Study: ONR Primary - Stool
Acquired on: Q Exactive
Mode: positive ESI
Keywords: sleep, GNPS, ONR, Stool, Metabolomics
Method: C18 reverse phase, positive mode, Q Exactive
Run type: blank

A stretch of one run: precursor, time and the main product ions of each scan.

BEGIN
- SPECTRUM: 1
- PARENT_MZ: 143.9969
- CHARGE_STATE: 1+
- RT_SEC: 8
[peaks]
- 84.960 (100)
- 122.019 (51)
- 120.024 (26)
- 102.970 (16)
- 97.008 (10)
- 120.981 (3)
- 78.997 (3)
- 56.965 (1)
- 71.952 (1)
- 121.966 (1)
- 102.013 (1)
END

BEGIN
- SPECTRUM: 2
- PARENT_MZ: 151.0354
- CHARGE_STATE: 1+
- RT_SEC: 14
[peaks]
- 128.019 (100)
- 100.024 (54)
- 118.967 (27)
- 115.954 (26)
- 133.965 (23)
- 75.936 (23)
- 105.003 (22)
- 110.009 (20)
- 118.035 (18)
- 86.993 (17)
- 146.030 (14)
- 93.946 (13)
- 82.014 (13)
- 129.020 (11)
- 68.983 (9)
- 74.928 (8)
- 111.957 (4)
- 109.941 (3)
- 92.938 (3)
- 132.957 (3)
- 59.931 (3)
- 123.014 (3)
END

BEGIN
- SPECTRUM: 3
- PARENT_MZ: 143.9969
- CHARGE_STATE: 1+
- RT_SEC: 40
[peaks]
- 84.960 (100)
- 122.019 (56)
- 120.024 (29)
- 102.970 (17)
- 97.008 (12)
- 120.981 (4)
- 78.997 (3)
- 121.966 (3)
- 71.952 (2)
- 102.013 (2)
- 60.987 (2)
- 104.009 (2)
- 102.948 (2)
- 56.965 (1)
- 121.027 (1)
END

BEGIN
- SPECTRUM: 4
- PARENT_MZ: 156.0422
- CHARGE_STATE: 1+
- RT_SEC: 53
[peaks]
- 113.964 (100)
- 72.937 (79)
- 156.042 (72)
- 131.974 (43)
- 90.948 (32)
- 115.964 (13)
- 130.063 (11)
- 56.965 (11)
- 74.097 (9)
- 114.965 (7)
- 73.938 (3)
- 133.974 (3)
- 74.938 (2)
- 96.969 (2)
- 108.958 (2)
END

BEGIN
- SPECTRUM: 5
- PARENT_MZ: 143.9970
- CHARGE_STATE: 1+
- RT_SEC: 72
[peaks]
- 84.960 (100)
- 122.019 (52)
- 120.024 (26)
- 102.970 (17)
- 97.008 (11)
- 120.981 (4)
- 78.997 (3)
- 71.952 (2)
- 121.966 (2)
- 102.013 (1)
- 56.965 (1)
END

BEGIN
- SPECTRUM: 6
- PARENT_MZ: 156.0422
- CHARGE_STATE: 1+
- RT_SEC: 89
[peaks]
- 113.964 (100)
- 72.937 (75)
- 156.042 (58)
- 131.974 (43)
- 90.948 (28)
- 115.964 (13)
- 56.965 (13)
- 114.966 (8)
- 74.097 (8)
- 130.063 (7)
- 74.938 (3)
- 97.991 (3)
- 73.938 (3)
- 108.959 (3)
- 133.975 (2)
- 132.976 (2)
END

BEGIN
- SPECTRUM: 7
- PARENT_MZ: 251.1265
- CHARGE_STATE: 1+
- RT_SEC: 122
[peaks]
- 251.127 (100)
- 193.084 (10)
- 210.953 (9)
- 123.143 (7)
- 59.050 (7)
END

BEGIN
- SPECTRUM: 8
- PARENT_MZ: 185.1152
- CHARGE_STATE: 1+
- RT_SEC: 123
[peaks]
- 84.960 (100)
- 185.116 (49)
- 102.970 (16)
- 163.115 (15)
- 93.037 (7)
- 162.008 (7)
- 143.996 (5)
- 60.958 (5)
- 79.021 (4)
- 61.011 (4)
- 75.026 (4)
END

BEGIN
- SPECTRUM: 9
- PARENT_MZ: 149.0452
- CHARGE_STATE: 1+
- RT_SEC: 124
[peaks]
- 149.045 (100)
- 121.101 (46)
- 93.070 (43)
- 130.966 (35)
- 121.027 (28)
- 133.885 (25)
- 122.018 (24)
- 75.026 (22)
- 104.039 (22)
END

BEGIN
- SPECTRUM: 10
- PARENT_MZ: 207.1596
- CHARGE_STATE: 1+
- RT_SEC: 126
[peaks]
- 84.960 (100)
- 143.997 (27)
- 125.986 (19)
- 102.970 (16)
- 165.114 (5)
- 162.007 (4)
- 120.981 (3)
- 148.087 (2)
- 149.061 (2)
- 115.964 (2)
- 167.013 (2)
- 123.044 (1)
- 124.087 (1)
END

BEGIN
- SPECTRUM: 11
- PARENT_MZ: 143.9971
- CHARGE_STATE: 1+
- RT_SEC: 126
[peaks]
- 122.019 (100)
- 84.960 (44)
- 121.966 (31)
- 120.024 (22)
- 97.008 (16)
- 79.018 (10)
- 62.929 (7)
- 60.958 (6)
- 102.970 (6)
- 78.997 (4)
- 104.009 (2)
- 103.956 (2)
- 88.023 (2)
- 98.097 (2)
- 120.965 (2)
- 56.965 (2)
- 102.013 (1)
- 70.013 (1)
- 60.987 (1)
- 102.091 (1)
END

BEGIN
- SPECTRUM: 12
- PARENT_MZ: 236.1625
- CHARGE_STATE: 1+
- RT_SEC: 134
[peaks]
- 236.162 (100)
- 151.076 (27)
- 80.928 (6)
END

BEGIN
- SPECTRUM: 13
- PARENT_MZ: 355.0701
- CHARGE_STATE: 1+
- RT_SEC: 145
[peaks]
- 91.057 (100)
- 285.010 (86)
- 73.047 (54)
- 95.016 (35)
- 355.070 (26)
- 93.037 (24)
- 131.089 (11)
- 79.021 (10)
- 61.011 (9)
- 117.073 (8)
- 268.978 (8)
- 75.026 (8)
- 331.303 (7)
- 308.896 (6)
- 149.099 (6)
- 345.136 (6)
- 218.870 (6)
- 286.009 (6)
- 253.050 (6)
- 313.292 (6)
- 169.033 (5)
- 268.791 (5)
END

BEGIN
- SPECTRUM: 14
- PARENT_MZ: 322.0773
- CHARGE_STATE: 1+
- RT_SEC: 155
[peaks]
- 299.061 (100)
- 283.030 (12)
- 300.062 (11)
- 281.051 (11)
- 267.000 (2)
- 284.031 (1)
- 276.852 (1)
END

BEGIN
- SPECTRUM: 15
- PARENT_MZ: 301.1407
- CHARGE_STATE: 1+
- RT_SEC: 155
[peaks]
- 301.140 (100)
- 254.889 (34)
- 236.878 (13)
- 135.097 (7)
- 77.961 (6)
END

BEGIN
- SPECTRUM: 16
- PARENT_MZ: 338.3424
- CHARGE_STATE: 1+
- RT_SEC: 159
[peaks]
- 299.062 (100)
- 300.062 (26)
- 283.030 (20)
- 281.052 (13)
- 338.342 (6)
- 97.101 (5)
- 69.070 (4)
- 284.030 (4)
- 71.086 (3)
- 73.047 (3)
- 91.057 (3)
- 83.085 (3)
- 267.000 (2)
- 109.102 (2)
- 275.834 (2)
END

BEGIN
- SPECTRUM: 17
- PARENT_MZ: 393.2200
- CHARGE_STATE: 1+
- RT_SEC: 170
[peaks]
- 329.176 (100)
- 347.188 (37)
- 309.152 (23)
- 307.137 (18)
- 311.166 (10)
- 330.182 (8)
- 327.161 (6)
- 352.190 (6)
- 117.896 (5)
- 187.085 (4)
END

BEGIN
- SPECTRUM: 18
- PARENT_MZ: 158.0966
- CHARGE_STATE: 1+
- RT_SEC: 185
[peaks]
- 158.097 (100)
- 117.959 (18)
- 102.091 (16)
- 76.933 (4)
- 108.905 (4)
- 58.984 (3)
END

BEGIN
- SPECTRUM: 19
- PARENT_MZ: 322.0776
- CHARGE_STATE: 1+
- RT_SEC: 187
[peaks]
- 299.062 (100)
- 300.063 (12)
- 281.050 (11)
- 283.030 (10)
- 92.993 (2)
- 253.277 (2)
- 66.956 (2)
- 63.940 (2)
END

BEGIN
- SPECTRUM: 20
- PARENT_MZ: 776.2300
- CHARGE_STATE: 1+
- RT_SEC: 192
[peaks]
- 91.057 (100)
- 355.070 (82)
- 299.061 (79)
- 285.009 (62)
- 73.047 (57)
- 359.028 (46)
- 167.055 (36)
- 223.064 (32)
- 225.043 (30)
- 371.101 (19)
- 429.088 (16)
- 149.045 (13)
- 281.050 (11)
- 356.071 (8)
- 268.978 (7)
- 373.080 (7)
- 300.062 (7)
- 297.082 (6)
- 239.095 (6)
- 360.029 (5)
- 341.017 (5)
- 286.010 (5)
END

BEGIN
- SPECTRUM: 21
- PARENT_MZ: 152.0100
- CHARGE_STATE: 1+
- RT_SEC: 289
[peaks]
- 88.004 (100)
- 110.071 (47)
- 97.010 (44)
- 89.002 (14)
- 111.067 (14)
- 52.992 (8)
END

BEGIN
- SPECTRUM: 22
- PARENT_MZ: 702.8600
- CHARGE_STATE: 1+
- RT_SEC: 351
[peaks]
- 226.952 (100)
- 158.964 (55)
- 90.977 (37)
- 362.928 (11)
- 91.915 (2)
- 294.941 (2)
- 221.975 (2)
- 331.790 (2)
- 538.140 (2)
- 140.914 (1)
- 171.795 (1)
- 176.795 (1)
- 79.068 (1)
- 88.964 (1)
END

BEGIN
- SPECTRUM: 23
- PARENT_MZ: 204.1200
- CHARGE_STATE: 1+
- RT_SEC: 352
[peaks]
- 113.964 (100)
- 131.974 (37)
- 154.990 (7)
- 72.937 (7)
- 122.071 (6)
- 112.967 (5)
- 163.098 (3)
- 90.948 (3)
- 187.098 (3)
- 162.102 (1)
- 188.082 (1)
- 71.930 (1)
END

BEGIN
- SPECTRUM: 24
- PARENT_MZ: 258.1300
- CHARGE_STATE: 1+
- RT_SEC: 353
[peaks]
- 58.066 (100)
- 216.126 (20)
- 134.072 (16)
- 197.130 (15)
- 158.150 (12)
- 51.971 (11)
END

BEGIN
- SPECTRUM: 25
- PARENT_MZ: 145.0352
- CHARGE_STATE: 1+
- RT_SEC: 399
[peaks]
- 122.019 (100)
- 121.966 (19)
- 84.960 (14)
- 97.008 (7)
- 104.009 (3)
- 62.930 (3)
- 102.970 (3)
- 78.997 (2)
- 103.955 (2)
- 145.035 (1)
- 60.987 (1)
- 102.948 (1)
- 120.024 (1)
- 99.003 (1)
END

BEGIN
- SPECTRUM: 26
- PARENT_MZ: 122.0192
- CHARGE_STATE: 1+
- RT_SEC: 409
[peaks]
- 122.019 (100)
- 97.008 (24)
- 84.960 (13)
- 99.003 (6)
- 78.997 (5)
- 60.987 (3)
- 102.970 (3)
- 100.024 (3)
- 79.018 (2)
- 104.009 (2)
- 62.929 (2)
- 116.966 (2)
- 56.965 (1)
- 95.049 (1)
- 70.013 (1)
- 120.024 (1)
- 58.889 (1)
END

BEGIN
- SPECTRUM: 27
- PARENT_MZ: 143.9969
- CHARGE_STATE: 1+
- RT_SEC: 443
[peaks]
- 84.960 (100)
- 122.019 (63)
- 120.024 (28)
- 102.970 (17)
- 97.008 (14)
- 120.981 (4)
- 121.966 (4)
- 78.997 (4)
- 102.948 (3)
- 102.013 (2)
- 71.952 (1)
- 98.096 (1)
- 60.987 (1)
- 125.986 (1)
- 84.938 (1)
- 104.009 (1)
- 83.930 (1)
END

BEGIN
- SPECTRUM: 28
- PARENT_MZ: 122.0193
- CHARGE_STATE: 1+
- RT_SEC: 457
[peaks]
- 122.019 (100)
- 97.008 (23)
- 84.960 (19)
- 78.997 (5)
- 99.003 (5)
- 116.966 (2)
- 104.009 (2)
- 102.970 (2)
- 95.049 (2)
- 79.018 (2)
- 60.987 (1)
- 79.054 (1)
- 100.024 (1)
- 62.929 (1)
- 75.042 (1)
- 52.975 (1)
END

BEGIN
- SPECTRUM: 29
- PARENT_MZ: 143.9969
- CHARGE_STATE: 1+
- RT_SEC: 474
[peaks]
- 84.960 (100)
- 122.019 (54)
- 120.024 (28)
- 102.970 (16)
- 97.008 (11)
- 78.998 (4)
- 120.981 (3)
- 121.967 (1)
- 102.014 (1)
- 60.987 (1)
- 98.097 (1)
- 102.949 (1)
END

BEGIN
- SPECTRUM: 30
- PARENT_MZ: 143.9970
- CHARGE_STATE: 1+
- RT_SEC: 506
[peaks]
- 84.960 (100)
- 122.019 (54)
- 120.024 (27)
- 102.970 (15)
- 97.008 (12)
- 120.981 (3)
- 78.997 (3)
- 60.987 (3)
- 102.013 (3)
- 121.966 (2)
- 102.948 (2)
- 104.009 (1)
- 121.027 (1)
END

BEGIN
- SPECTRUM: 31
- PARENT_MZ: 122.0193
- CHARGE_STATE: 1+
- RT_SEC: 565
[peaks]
- 122.019 (100)
- 84.960 (23)
- 97.008 (21)
- 99.003 (6)
- 78.997 (4)
- 60.987 (2)
- 116.966 (2)
- 100.025 (2)
- 56.965 (2)
- 104.009 (2)
- 88.023 (1)
- 102.970 (1)
- 93.044 (1)
- 95.049 (1)
- 71.952 (1)
- 79.054 (1)
- 107.058 (1)
END

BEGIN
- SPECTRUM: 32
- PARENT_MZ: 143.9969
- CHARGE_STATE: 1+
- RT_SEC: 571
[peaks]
- 84.960 (100)
- 122.019 (60)
- 120.024 (28)
- 102.970 (17)
- 97.008 (13)
- 120.981 (5)
- 78.997 (3)
- 60.987 (2)
- 102.013 (2)
- 71.952 (2)
- 56.965 (1)
- 104.009 (1)
END

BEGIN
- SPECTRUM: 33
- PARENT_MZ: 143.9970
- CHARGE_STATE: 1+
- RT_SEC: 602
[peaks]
- 122.019 (100)
- 84.960 (45)
- 120.024 (29)
- 79.018 (20)
- 97.008 (17)
- 102.970 (9)
- 121.966 (7)
- 88.023 (7)
- 60.958 (5)
- 78.997 (5)
- 56.965 (3)
- 60.987 (3)
- 104.009 (3)
- 70.013 (2)
- 120.965 (1)
- 62.929 (1)
- 98.096 (1)
- 102.013 (1)
END

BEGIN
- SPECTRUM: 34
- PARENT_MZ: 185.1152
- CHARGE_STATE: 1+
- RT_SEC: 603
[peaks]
- 84.960 (100)
- 185.115 (50)
- 102.970 (17)
- 162.007 (14)
- 143.997 (9)
- 79.021 (6)
- 120.965 (6)
- 163.115 (5)
- 59.992 (3)
- 81.945 (3)
- 50.945 (2)
END

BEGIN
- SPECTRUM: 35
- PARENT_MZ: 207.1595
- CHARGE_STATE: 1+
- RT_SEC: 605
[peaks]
- 84.960 (100)
- 143.997 (18)
- 125.986 (16)
- 102.970 (13)
- 149.060 (4)
- 120.981 (2)
- 162.008 (2)
- 165.114 (2)
- 115.964 (1)
END

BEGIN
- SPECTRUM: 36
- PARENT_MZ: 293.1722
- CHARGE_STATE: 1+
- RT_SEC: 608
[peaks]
- 293.172 (100)
- 229.075 (11)
- 168.101 (9)
- 271.062 (7)
- 109.920 (6)
- 71.972 (6)
- 85.026 (5)
END

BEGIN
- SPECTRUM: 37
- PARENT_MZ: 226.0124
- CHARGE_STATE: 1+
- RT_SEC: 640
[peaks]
- 91.055 (100)
- 165.093 (76)
- 137.124 (59)
- 81.070 (53)
END

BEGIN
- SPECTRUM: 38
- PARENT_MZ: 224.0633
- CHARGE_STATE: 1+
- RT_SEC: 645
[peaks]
- 224.065 (100)
- 159.969 (74)
- 141.958 (68)
- 72.937 (54)
- 113.963 (33)
- 177.956 (28)
- 209.010 (25)
- 155.975 (24)
- 200.972 (16)
- 106.003 (14)
- 58.021 (12)
END

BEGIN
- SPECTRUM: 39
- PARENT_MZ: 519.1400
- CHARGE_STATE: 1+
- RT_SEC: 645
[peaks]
- 299.061 (100)
- 167.055 (43)
- 91.057 (28)
- 344.975 (18)
- 149.045 (17)
- 281.052 (14)
- 73.047 (10)
- 300.062 (10)
- 283.029 (6)
- 415.037 (5)
- 239.095 (5)
- 225.043 (4)
- 359.027 (4)
- 334.309 (3)
END

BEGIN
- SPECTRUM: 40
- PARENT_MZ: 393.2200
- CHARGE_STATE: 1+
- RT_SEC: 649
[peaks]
- 329.177 (100)
- 347.188 (34)
- 311.167 (21)
- 307.136 (13)
- 327.161 (12)
- 309.151 (11)
- 348.417 (6)
- 374.991 (6)
- 202.795 (6)
- 113.110 (6)
- 342.976 (5)
- 220.261 (5)
- 75.954 (5)
- 85.003 (4)
END

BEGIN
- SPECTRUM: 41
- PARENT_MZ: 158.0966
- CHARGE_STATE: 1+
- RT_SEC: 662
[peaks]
- 158.096 (100)
- 102.091 (19)
- 117.959 (18)
- 76.933 (7)
- 57.071 (6)
END

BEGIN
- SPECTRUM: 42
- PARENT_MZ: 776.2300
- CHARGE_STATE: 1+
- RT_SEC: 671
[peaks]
- 355.070 (100)
- 91.057 (87)
- 299.061 (81)
- 285.009 (62)
- 359.028 (56)
- 73.047 (51)
- 167.055 (32)
- 223.064 (31)
- 225.043 (24)
- 371.101 (23)
- 429.089 (22)
- 149.045 (12)
- 281.050 (12)
- 297.082 (8)
- 373.081 (8)
- 356.071 (8)
- 300.062 (7)
- 239.095 (7)
- 341.018 (6)
- 303.020 (5)
- 342.997 (5)
- 360.031 (5)
END

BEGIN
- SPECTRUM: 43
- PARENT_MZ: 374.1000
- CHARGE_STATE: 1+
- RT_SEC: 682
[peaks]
- 91.057 (100)
- 287.006 (51)
- 73.047 (37)
- 93.054 (23)
- 288.007 (8)
- 286.010 (6)
- 341.030 (6)
- 358.068 (6)
- 92.061 (5)
- 74.047 (5)
- 137.095 (5)
END

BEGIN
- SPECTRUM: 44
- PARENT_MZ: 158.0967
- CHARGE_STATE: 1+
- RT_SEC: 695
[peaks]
- 158.097 (100)
- 117.959 (18)
- 102.091 (5)
- 57.070 (4)
- 143.984 (3)
- 79.938 (3)
- 52.966 (3)
END

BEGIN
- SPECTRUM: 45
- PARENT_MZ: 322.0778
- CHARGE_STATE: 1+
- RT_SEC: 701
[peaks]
- 299.061 (100)
- 283.030 (16)
- 281.052 (10)
- 300.060 (6)
- 266.999 (3)
- 235.914 (2)
- 147.902 (2)
- 53.922 (2)
END

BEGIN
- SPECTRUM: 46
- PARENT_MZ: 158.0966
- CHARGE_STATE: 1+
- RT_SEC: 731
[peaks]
- 158.096 (100)
- 102.091 (11)
- 117.960 (8)
- 50.081 (7)
- 151.804 (6)
- 69.024 (6)
- 106.848 (6)
END

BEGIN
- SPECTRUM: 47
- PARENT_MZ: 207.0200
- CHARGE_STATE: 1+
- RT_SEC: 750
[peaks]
- 115.964 (100)
- 133.975 (27)
- 184.001 (10)
- 165.990 (6)
- 165.113 (3)
- 113.964 (2)
- 116.972 (2)
END

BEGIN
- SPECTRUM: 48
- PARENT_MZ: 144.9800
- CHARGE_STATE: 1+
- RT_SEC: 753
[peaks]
- 121.966 (100)
- 62.929 (22)
- 103.955 (10)
- 144.982 (4)
- 120.965 (3)
- 131.962 (1)
END

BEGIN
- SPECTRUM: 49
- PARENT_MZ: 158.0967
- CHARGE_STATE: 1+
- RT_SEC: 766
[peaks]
- 158.097 (100)
- 102.091 (20)
- 117.959 (9)
- 115.964 (8)
- 53.028 (4)
END

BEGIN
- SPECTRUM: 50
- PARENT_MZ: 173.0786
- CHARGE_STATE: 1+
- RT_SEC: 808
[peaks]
- 173.078 (100)
- 82.637 (6)
- 112.031 (6)
- 71.572 (6)
- 59.421 (5)
- 94.370 (5)
- 59.050 (5)
END

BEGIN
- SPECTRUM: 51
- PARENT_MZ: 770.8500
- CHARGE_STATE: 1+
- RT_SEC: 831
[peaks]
- 226.952 (100)
- 90.977 (49)
- 158.964 (47)
- 362.928 (16)
- 294.939 (3)
- 147.914 (3)
- 311.807 (2)
- 57.062 (2)
END

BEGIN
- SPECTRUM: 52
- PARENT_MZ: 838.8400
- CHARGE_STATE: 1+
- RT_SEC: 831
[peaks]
- 226.952 (100)
- 158.964 (61)
- 90.977 (39)
- 362.928 (24)
- 430.913 (15)
- 294.939 (4)
- 691.188 (4)
- 157.820 (3)
- 187.841 (3)
- 618.512 (3)
- 606.208 (3)
- 112.143 (3)
END

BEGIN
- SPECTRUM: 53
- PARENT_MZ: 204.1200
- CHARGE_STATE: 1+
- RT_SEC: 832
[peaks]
- 113.964 (100)
- 131.974 (35)
- 122.071 (8)
- 72.937 (8)
- 154.990 (7)
- 163.098 (5)
- 187.099 (3)
- 112.967 (3)
- 90.948 (3)
- 162.103 (3)
- 146.071 (2)
- 164.093 (1)
- 188.081 (1)
- 71.930 (1)
- 186.103 (1)
END

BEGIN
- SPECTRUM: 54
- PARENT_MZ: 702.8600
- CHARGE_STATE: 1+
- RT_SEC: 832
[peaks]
- 226.952 (100)
- 158.964 (62)
- 90.977 (55)
- 362.927 (14)
- 294.938 (4)
- 201.154 (3)
- 241.062 (3)
- 66.905 (3)
END

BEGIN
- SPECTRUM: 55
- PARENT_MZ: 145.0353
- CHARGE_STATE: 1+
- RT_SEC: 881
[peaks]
- 122.019 (100)
- 121.966 (18)
- 84.960 (17)
- 97.008 (9)
- 104.009 (3)
- 62.930 (3)
- 102.970 (3)
- 145.035 (2)
- 78.997 (2)
- 60.987 (1)
- 123.023 (1)
- 103.955 (1)
END

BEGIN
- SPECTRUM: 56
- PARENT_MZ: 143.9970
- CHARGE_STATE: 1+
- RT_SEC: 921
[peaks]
- 84.960 (100)
- 122.019 (54)
- 120.024 (30)
- 102.970 (15)
- 97.008 (14)
- 78.997 (3)
- 102.013 (3)
- 120.981 (3)
- 60.987 (2)
- 102.948 (2)
- 104.009 (2)
- 121.966 (2)
- 56.965 (1)
- 121.027 (1)
END

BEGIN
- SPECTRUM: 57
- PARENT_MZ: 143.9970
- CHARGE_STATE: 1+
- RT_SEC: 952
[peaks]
- 84.960 (100)
- 122.019 (61)
- 120.024 (29)
- 102.970 (16)
- 97.008 (12)
- 120.981 (4)
- 121.966 (3)
- 78.997 (2)
- 104.009 (2)
- 71.952 (1)
- 119.951 (1)
- 102.948 (1)
- 102.013 (1)
END
